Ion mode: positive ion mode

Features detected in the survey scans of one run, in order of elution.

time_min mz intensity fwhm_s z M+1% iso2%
1.18 335.980 7.9e1 11 - - -
1.18 366.976 7.7e1 7 - - -
1.18 452.854 5.3e1 5 - - -
1.18 427.000 5.2e1 5 - - -
1.18 338.966 5.1e1 5 - - -
1.18 190.952 4.4e1 9 - - -
1.18 236.954 1.8e2 8 - - -
1.18 229.970 1.3e2 5 - - -
1.18 394.989 8.1e1 11 - - -
1.18 238.949 7.2e1 12 - - -
1.18 393.984 6.7e1 6 - - -
1.18 301.112 5.0e1 3 - - -
1.19 189.039 8.4e1 20 - - -
1.19 247.044 4.4e1 5 - - -
1.20 408.983 5.4e1 4 - - -
1.20 338.971 4.9e1 4 - - -
1.20 147.937 4.6e1 7 - - -
1.20 113.964 4.3e1 15 - - -
1.22 469.018 5.2e1 3 - - -
1.23 157.977 4.9e1 7 - - -
1.23 426.993 4.5e1 7 - - -
1.23 247.041 4.6e1 8 - - -
1.23 154.968 4.5e1 9 - - -
1.24 139.987 5.1e1 8 - - -
1.24 142.992 5.0e1 19 - - -
1.24 298.090 4.7e1 19 - - -
1.25 718.025 6.1e1 4 - - -
1.26 308.976 6.9e1 6 - - -
1.26 469.007 5.1e1 8 - - -
1.27 141.959 1.8e2 21 1 12 -
1.27 297.083 8.6e1 45 - - -
1.27 308.972 8.5e1 16 - - -
1.27 150.075 6.1e1 3 - - -
1.27 495.970 5.9e1 3 - - -
1.28 184.986 1.8e2 12 - - -
1.28 101.966 1.1e2 18 - - -
1.28 140.997 1.1e2 13 - - -
1.28 326.982 8.3e1 3 - - -
1.28 243.977 8.0e1 13 - - -
1.28 408.996 7.3e1 9 - - -
1.28 182.967 7.0e1 9 - - -
1.29 277.101 7.9e1 3 - - -
1.29 281.051 6.6e1 28 - - -
1.29 174.075 6.0e1 4 - - -
1.29 158.962 5.4e1 13 - - -
1.29 483.960 6.9e1 5 - - -
1.30 706.013 2.0e2 4 - - -
1.30 716.028 1.6e2 3 - - -
1.30 396.996 1.2e2 2 - - -
1.30 382.036 1.2e2 3 - - -
1.30 822.080 7.5e1 2 - - -
1.30 708.005 6.0e1 4 - - -
1.30 162.077 4.6e1 4 - - -
1.31 645.166 1.9e2 2 - - -
1.31 118.032 1.4e2 3 - - -
1.31 671.989 1.2e2 5 - - -
1.31 332.062 9.7e1 3 - - -
1.31 722.028 8.0e1 3 - - -
1.31 341.000 7.6e1 7 - - -
1.31 702.022 7.4e1 3 - - -
1.31 661.135 7.1e1 3 - - -
1.31 665.138 5.5e1 3 - - -
1.31 914.301 5.4e1 6 - - -
1.32 124.039 1.6e2 3 - - -
1.32 839.164 8.4e1 4 - - -
1.32 342.998 4.4e1 3 - - -
1.33 115.038 4.7e1 6 - - -
1.33 177.051 4.7e1 4 - - -
1.34 140.996 1.1e2 12 - - -
1.34 233.970 4.7e1 4 - - -
1.34 304.148 4.3e1 9 - - -
1.34 145.955 1.4e2 22 - - -
1.34 186.982 9.2e1 3 - - -
1.34 114.957 8.3e1 18 - - -
1.34 139.990 5.2e1 6 - - -
1.35 261.056 4.4e1 8 - - -
1.36 382.980 5.8e1 3 - - -
1.37 133.032 1.9e2 8 - - -
1.37 456.994 1.1e2 10 1 28 23
1.37 115.965 9.7e1 19 - - -
1.37 149.936 4.5e1 11 - - -
1.38 184.986 1.6e2 12 - - -
1.38 296.956 5.6e1 4 - - -
1.38 137.026 4.6e1 5 - - -
1.39 489.019 7.1e1 5 - - -
1.39 452.994 6.7e1 7 - - -
1.40 454.996 2.1e2 12 1 17 -
1.40 473.008 7.1e1 9 - - -
1.40 134.045 5.1e1 9 - - -
1.40 119.016 4.8e1 5 - - -
1.40 453.001 6.8e1 7 - - -
1.40 104.054 6.4e1 8 - - -
1.40 204.963 5.4e1 13 - - -
1.41 277.034 1.1e2 5 - - -
1.41 162.023 8.8e1 11 - - -
1.41 308.980 8.2e1 7 - - -
1.41 718.038 6.4e1 7 - - -
1.41 629.995 5.4e1 5 - - -
1.41 930.990 4.8e1 3 - - -
1.41 496.966 4.7e1 3 - - -
1.42 487.021 1.6e2 12 - - -
1.42 287.974 1.1e2 12 - - -
1.42 186.981 7.3e1 7 - - -
1.42 564.884 4.9e1 4 - - -
1.42 271.971 4.4e1 5 - - -
1.43 296.959 5.8e1 6 - - -
1.43 308.850 5.0e1 5 - - -
1.43 422.973 5.0e1 7 - - -
1.43 330.118 4.4e1 11 - - -
1.44 340.083 2.0e2 5 - - -
1.44 424.975 5.3e1 15 - - -
1.45 233.059 1.8e2 9 - - -
1.45 294.960 1.3e2 10 - - -
1.45 308.605 1.1e2 3 - - -
1.45 801.061 1.1e2 6 1 31 -
1.45 290.084 4.6e1 4 - - -
1.45 626.002 4.4e1 7 - - -
1.45 308.514 9.3e1 6 - - -
1.45 1052.233 6.3e1 3 - - -
1.45 251.069 6.1e1 7 - - -
1.46 308.608 9.2e1 3 - - -
1.46 1238.125 6.4e1 6 - - -
1.46 700.016 5.9e1 11 1 41 -
1.46 798.055 4.5e1 4 - - -
1.47 291.972 1.4e2 13 - - -
1.47 1240.114 7.3e1 6 1 37 -
1.47 439.984 7.0e1 7 - - -
1.47 567.861 4.9e1 8 - - -
1.47 309.360 4.5e1 5 - - -
1.48 482.107 1.7e2 6 1 26 -
1.48 665.163 1.7e2 3 - - -
1.49 428.036 7.9e1 5 - - -
1.49 180.049 4.8e1 6 - - -
1.49 666.177 4.5e1 3 - - -
1.50 524.061 8.4e1 6 - - -
1.50 542.069 7.8e1 4 - - -
1.50 568.861 7.1e1 9 - - -
1.50 123.055 6.4e1 5 - - -
1.50 566.868 5.5e1 9 - - -
1.50 812.888 5.0e1 5 - - -
1.50 589.980 4.3e1 3 - - -
1.51 438.979 2.1e2 10 - - -
1.51 444.975 1.4e2 4 - - -
1.51 433.978 1.1e2 8 - - -
1.51 1101.170 7.7e1 7 - - -
1.51 606.048 6.7e1 7 - - -
1.51 175.023 6.4e1 6 - - -
1.51 700.028 6.1e1 6 - - -
1.51 813.891 5.7e1 7 - - -
1.51 792.105 5.6e1 4 - - -
1.51 148.059 5.6e1 6 - - -
1.51 652.060 4.7e1 5 - - -
1.51 1178.971 4.4e1 5 - - -
1.51 147.031 8.9e1 8 - - -
1.51 422.969 8.6e1 4 1 35 60
1.51 111.008 7.7e1 8 - - -
1.51 230.990 6.1e1 10 - - -
1.51 450.939 5.7e1 3 - - -
1.51 810.896 4.8e1 4 - - -
1.51 359.938 4.6e1 6 - - -
1.52 361.951 1.1e2 8 - - -
1.52 157.013 1.0e2 11 - - -
1.52 603.039 6.1e1 5 - - -
1.52 133.057 5.9e1 10 - - -
1.52 251.962 5.1e1 4 - - -
1.52 641.027 5.0e1 3 - - -
1.52 215.016 4.7e1 2 - - -
1.53 445.988 1.5e2 7 - - -
1.53 466.967 8.7e1 10 - - -
1.53 679.001 7.6e1 6 - - -
1.53 489.992 6.3e1 4 - - -
1.53 342.099 4.3e1 6 - - -
1.54 467.970 1.3e2 10 1 33 57
1.54 570.109 9.6e1 8 - - -
1.54 1059.915 4.9e1 5 - - -
1.55 461.978 1.1e2 7 - - -
1.55 492.982 8.3e1 5 - - -
1.55 361.101 7.9e1 6 - - -
1.55 584.126 7.1e1 6 - - -
1.55 585.123 6.5e1 4 - - -
1.55 921.024 5.5e1 4 - - -
1.56 691.014 1.5e2 8 - - -
1.56 276.001 1.2e2 8 - - -
1.56 447.001 9.9e1 8 - - -
1.56 715.190 8.3e1 5 - - -
1.56 196.387 7.8e1 4 - - -
1.56 101.042 6.5e1 8 - - -
1.56 770.962 5.8e1 7 - - -
1.56 1366.067 5.6e1 5 1 107 -
1.56 196.459 5.6e1 4 - - -
1.56 1057.900 5.5e1 6 - - -
1.56 478.013 5.5e1 7 - - -
1.56 1372.073 5.5e1 4 - - -
1.56 913.063 5.3e1 5 - - -
1.56 129.062 5.3e1 3 - - -
1.56 849.062 5.2e1 5 - - -
1.56 504.164 4.4e1 7 - - -
1.56 128.053 2.2e2 6 - - -
1.56 476.011 1.9e2 10 - - -
1.56 691.004 1.4e2 9 - - -
